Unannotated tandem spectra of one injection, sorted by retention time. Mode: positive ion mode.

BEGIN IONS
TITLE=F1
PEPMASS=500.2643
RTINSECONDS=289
196.1115 5
197.1176 16
210.1272 10
211.1333 100
212.1368 15
500.2643 7
END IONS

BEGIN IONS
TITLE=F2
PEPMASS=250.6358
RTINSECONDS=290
98.0548 20
106.0705 14
166.0732 5
172.0382 5
182.0924 5
196.1121 17
197.1175 100
198.1220 18
211.1345 25
214.1202 7
END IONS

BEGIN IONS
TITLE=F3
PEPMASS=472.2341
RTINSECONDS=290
182.0953 11
183.1019 100
184.1058 17
END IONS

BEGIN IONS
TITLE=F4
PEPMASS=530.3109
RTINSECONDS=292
183.1029 20
197.1186 20
211.1329 51
225.1142 100
226.1140 18
496.3043 39
497.3014 19
511.2602 21
514.3213 40
530.3157 25
END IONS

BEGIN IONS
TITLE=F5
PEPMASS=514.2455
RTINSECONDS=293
175.1470 5
183.1023 25
184.0867 19
185.0909 4
197.1180 3
224.1058 13
225.1124 100
226.1149 16
511.2985 6
512.3085 4
END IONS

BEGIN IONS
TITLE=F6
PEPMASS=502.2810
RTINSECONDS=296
196.1122 15
197.1178 100
198.1212 11
210.1270 8
211.0971 15
211.1331 87
212.1008 5
212.1378 15
500.2601 4
502.2807 58
END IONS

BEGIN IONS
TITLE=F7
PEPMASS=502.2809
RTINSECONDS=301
196.1127 3
197.1181 29
198.1219 5
210.1272 4
211.1337 100
212.1373 17
500.2633 8
502.2761 3
END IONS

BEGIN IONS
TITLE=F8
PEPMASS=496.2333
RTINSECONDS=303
196.1117 13
197.1183 28
210.1277 40
211.1334 100
212.1376 4
END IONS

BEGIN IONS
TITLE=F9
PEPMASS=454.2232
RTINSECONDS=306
182.0970 13
183.1028 100
184.1052 10
END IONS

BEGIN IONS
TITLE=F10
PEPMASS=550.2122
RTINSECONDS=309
183.0996 3
194.0962 9
195.1017 38
196.1097 51
197.1127 13
213.1108 4
276.0663 16
277.0744 100
278.0783 30
279.0781 6
END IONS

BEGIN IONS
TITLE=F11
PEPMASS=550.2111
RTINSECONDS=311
195.1018 33
196.1111 41
197.1122 12
211.1350 7
276.0685 10
277.0750 100
277.1194 7
278.0783 15
279.0757 7
335.1869 6
END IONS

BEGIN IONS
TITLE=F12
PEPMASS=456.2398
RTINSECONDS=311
182.0966 12
183.1015 100
184.1050 13
201.1647 3
END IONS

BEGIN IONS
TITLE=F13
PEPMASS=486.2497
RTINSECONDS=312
183.1011 3
196.1127 11
197.1182 100
198.1212 16
END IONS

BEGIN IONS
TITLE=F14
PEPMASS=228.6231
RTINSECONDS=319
165.0685 7
166.0765 28
167.0790 9
174.0552 8
181.0879 7
182.0943 14
183.1026 100
184.1056 16
199.0731 18
200.0771 6
END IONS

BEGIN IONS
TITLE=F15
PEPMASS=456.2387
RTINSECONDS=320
182.0959 13
183.1022 100
184.1058 12
END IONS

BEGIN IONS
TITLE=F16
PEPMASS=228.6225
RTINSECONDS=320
129.0348 8
166.0743 27
168.0782 8
169.0885 9
174.0531 11
181.0844 16
182.0954 34
183.1024 100
184.1052 12
199.0728 15
END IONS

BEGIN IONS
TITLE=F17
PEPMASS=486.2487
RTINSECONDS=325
146.0594 8
198.0890 9
212.1072 10
213.1128 100
214.1157 14
256.1331 3
274.1435 11
END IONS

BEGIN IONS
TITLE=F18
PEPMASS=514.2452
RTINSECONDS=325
173.1288 9
183.1015 33
197.1183 27
198.1204 11
211.1335 61
212.1363 9
224.1071 20
225.1131 100
226.1171 29
257.1406 12
END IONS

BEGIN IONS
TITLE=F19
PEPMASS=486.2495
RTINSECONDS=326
146.0592 8
164.0702 3
198.0889 9
212.1065 10
213.1131 100
214.1169 14
274.1426 8
END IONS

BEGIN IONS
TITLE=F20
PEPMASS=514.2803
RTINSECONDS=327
197.1170 15
210.1270 10
211.1337 100
212.1363 12
514.2841 5
END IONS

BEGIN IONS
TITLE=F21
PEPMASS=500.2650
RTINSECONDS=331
187.1478 7
196.1104 13
197.1176 100
198.1230 14
199.1494 8
210.1262 6
211.1338 49
212.1378 16
374.1950 9
500.2658 26
END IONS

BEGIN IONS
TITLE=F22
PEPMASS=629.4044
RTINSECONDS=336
129.0998 2
149.1330 3
168.0922 2
183.1024 3
195.1026 5
211.1340 4
340.1538 3
468.3046 2
586.3581 3
629.4019 100
END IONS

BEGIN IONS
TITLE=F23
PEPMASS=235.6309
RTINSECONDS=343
163.0615 5
166.0739 4
181.0876 6
182.0956 20
183.1024 100
184.1062 15
196.1120 5
197.1185 30
198.1230 7
END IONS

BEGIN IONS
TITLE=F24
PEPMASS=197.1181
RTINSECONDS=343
154.0757 29
155.0832 52
156.0875 16
166.0768 14
167.0820 14
180.0849 10
181.0860 41
182.0935 77
183.0965 15
197.1188 100
END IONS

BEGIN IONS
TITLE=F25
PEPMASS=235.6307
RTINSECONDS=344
163.0624 4
166.0740 4
167.0780 3
180.0786 4
181.0881 7
182.0962 17
183.1024 100
184.1064 13
197.1174 35
198.1234 7
END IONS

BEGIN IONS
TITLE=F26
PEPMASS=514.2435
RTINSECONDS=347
146.0605 18
164.0699 28
199.0969 64
200.0996 8
225.1100 10
241.1083 79
242.1114 15
256.1320 11
274.1432 100
275.1464 15
END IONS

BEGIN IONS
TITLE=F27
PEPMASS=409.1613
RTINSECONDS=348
146.9718 8
163.1019 8
172.9539 8
175.1174 13
200.1517 9
215.0259 11
337.1937 8
339.8475 9
356.0947 8
409.1660 100
END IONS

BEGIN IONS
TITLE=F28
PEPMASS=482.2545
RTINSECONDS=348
196.1112 15
197.1177 96
198.1215 14
210.1261 8
211.1332 100
212.1363 17
276.1746 4
277.1790 4
467.2335 4
482.2542 64
END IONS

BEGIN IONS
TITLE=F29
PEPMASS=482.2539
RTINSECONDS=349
196.1120 19
197.1181 89
198.1224 11
210.1276 9
211.1337 100
212.1378 20
277.1801 4
467.2275 5
482.2542 46
END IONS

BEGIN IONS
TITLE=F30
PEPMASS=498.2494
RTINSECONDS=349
182.0956 4
183.1021 39
184.0857 7
184.1056 7
185.0908 4
224.1046 11
225.1125 100
226.1160 23
END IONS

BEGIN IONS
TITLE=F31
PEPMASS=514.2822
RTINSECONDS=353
196.1103 3
197.1171 10
210.1272 9
211.1332 100
212.1368 10
223.0969 3
498.3176 4
END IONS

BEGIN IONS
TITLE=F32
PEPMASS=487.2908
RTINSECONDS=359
196.1122 14
197.1178 100
198.1209 16
210.1277 4
211.1334 47
212.1366 9
472.2661 3
487.2910 32
END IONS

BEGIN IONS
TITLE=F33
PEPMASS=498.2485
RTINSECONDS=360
140.0665 5
184.0873 35
197.1145 4
211.1374 5
224.1104 15
225.1127 100
226.1176 12
437.3019 3
455.2195 3
END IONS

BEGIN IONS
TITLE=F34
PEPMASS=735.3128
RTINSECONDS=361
109.1000 7
136.0760 11
157.0444 5
201.1311 4
211.1303 5
355.2171 6
379.1523 100
380.1523 30
484.2716 6
595.1321 5
END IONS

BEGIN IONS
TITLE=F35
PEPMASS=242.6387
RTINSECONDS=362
163.0618 5
182.0945 5
196.1119 13
197.1179 100
198.1223 16
211.1337 8
212.1387 4
END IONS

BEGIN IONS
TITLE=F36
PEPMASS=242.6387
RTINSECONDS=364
163.0622 5
182.0955 4
196.1110 12
197.1178 100
198.1214 16
211.1335 8
END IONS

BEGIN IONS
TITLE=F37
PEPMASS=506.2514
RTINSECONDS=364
105.0732 5
197.1223 5
210.1286 5
211.1332 100
212.1384 18
217.0740 6
247.1797 5
272.0376 6
355.1779 5
506.2498 67
END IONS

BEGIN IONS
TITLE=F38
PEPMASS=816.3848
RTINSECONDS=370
201.0002 12
257.0305 7
315.0313 13
320.1514 6
359.0203 37
361.0372 17
377.0319 63
378.0432 10
797.3888 7
816.3861 100
END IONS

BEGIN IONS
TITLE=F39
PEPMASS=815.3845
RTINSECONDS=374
120.0813 10
135.1145 10
197.1168 18
241.0353 10
361.0347 10
377.0351 33
378.0350 12
440.3654 15
769.3845 9
815.3831 100
END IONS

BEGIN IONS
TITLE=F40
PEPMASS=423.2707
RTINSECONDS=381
110.0734 10
135.1205 12
156.0747 13
173.1287 9
195.1004 8
252.2692 31
253.2758 10
321.2913 8
333.2392 11
423.2704 100
END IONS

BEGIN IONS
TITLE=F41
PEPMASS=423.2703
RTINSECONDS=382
107.0877 8
110.0713 27
161.0938 7
205.1195 8
232.9355 9
252.2701 12
357.1809 8
362.2746 7
383.3105 8
423.2722 100
END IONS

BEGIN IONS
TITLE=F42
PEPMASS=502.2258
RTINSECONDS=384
135.1167 10
183.1025 39
197.1190 14
198.1212 9
214.0593 8
228.0849 10
229.0890 100
230.0910 17
231.0816 10
499.2655 7
END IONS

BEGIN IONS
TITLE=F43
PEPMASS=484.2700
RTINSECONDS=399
196.1117 10
197.1180 100
198.1211 13
END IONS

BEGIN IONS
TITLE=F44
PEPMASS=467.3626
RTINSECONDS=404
133.1010 6
137.0607 7
163.1458 7
173.1299 7
175.1222 100
176.1267 9
177.1280 9
187.1459 8
369.2494 6
467.3631 30
END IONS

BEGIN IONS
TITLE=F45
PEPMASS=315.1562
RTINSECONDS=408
84.9611 54
146.8876 70
149.0587 63
160.1146 100
161.0698 57
161.1067 56
175.0329 58
219.1713 89
226.0471 59
238.9258 58
END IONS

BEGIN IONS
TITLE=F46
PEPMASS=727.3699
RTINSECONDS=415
182.1046 9
198.1032 4
199.1100 19
200.1113 5
326.1496 3
453.2289 19
454.2333 100
455.2373 44
456.2429 4
END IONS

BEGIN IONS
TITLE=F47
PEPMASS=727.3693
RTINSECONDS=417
182.1050 9
199.1060 14
211.1353 7
260.1477 7
326.1467 9
453.2274 26
454.2329 100
455.2375 40
456.2419 11
566.5767 6
END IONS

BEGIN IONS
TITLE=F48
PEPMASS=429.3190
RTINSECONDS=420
107.0489 3
115.0357 12
126.0456 2
147.1169 4
174.1416 2
325.3252 3
337.2769 3
346.2763 2
427.3263 3
429.3179 100
END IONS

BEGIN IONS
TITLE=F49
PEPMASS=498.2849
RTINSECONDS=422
196.1107 5
197.1177 51
198.1210 8
210.1276 7
211.1335 100
212.1369 17
498.2845 31
END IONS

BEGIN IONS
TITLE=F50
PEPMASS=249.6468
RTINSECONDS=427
146.0599 5
182.0962 4
183.1022 4
196.1112 12
197.1177 100
198.1211 18
211.1339 12
END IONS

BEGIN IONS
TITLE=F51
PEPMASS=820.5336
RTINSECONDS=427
211.1344 10
498.2849 4
519.2607 12
520.2676 100
521.2713 32
522.2729 5
END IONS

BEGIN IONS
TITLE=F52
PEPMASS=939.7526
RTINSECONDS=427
197.1169 3
339.2199 11
340.2227 4
357.2319 30
358.2344 8
375.2399 33
376.2450 10
639.4839 100
640.4894 30
641.4965 5
END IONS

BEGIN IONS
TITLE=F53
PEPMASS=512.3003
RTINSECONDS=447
184.0731 4
196.1124 5
197.1181 33
198.1212 4
210.1286 11
211.1336 100
212.1373 15
512.3008 24
END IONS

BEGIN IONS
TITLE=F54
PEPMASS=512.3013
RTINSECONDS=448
184.0736 3
196.1108 4
197.1179 29
198.1215 5
210.1261 9
211.1337 100
212.1376 14
239.1659 6
512.2996 21
END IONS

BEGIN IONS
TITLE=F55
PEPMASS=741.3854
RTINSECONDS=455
182.1044 18
183.1118 22
199.1058 11
213.1253 36
453.2292 24
454.2341 100
455.2394 24
467.2425 15
468.2496 55
469.2528 18
END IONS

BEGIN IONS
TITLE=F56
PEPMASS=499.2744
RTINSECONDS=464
196.1110 5
197.1187 30
198.1224 6
210.1270 20
211.1331 100
212.1385 15
283.1544 6
481.2501 3
482.2574 14
483.2539 4
END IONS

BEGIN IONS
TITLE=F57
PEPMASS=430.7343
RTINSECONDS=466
210.1277 8
211.1337 100
212.1368 14
235.0978 53
236.0995 15
237.1070 3
END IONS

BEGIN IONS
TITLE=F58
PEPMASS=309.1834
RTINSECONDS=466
196.1117 24
197.1180 100
198.1212 13
210.1286 11
211.1330 85
212.1371 28
264.1219 8
265.1339 73
266.1375 9
277.0955 7
END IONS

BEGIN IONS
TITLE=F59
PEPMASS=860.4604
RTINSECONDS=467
210.1280 11
211.1339 100
212.1370 13
587.3244 6
END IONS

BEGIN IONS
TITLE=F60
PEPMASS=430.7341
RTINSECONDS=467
196.1096 6
197.1186 8
210.1268 11
211.1342 100
212.1372 12
235.0970 51
236.1010 14
264.1553 4
345.1694 12
346.1769 5
END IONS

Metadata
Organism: Mus musculus
Acquired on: impact
Method: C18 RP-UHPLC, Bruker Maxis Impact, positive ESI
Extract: methanol-water (1:1)
Health: healthy
Material: caecum tissue
Title: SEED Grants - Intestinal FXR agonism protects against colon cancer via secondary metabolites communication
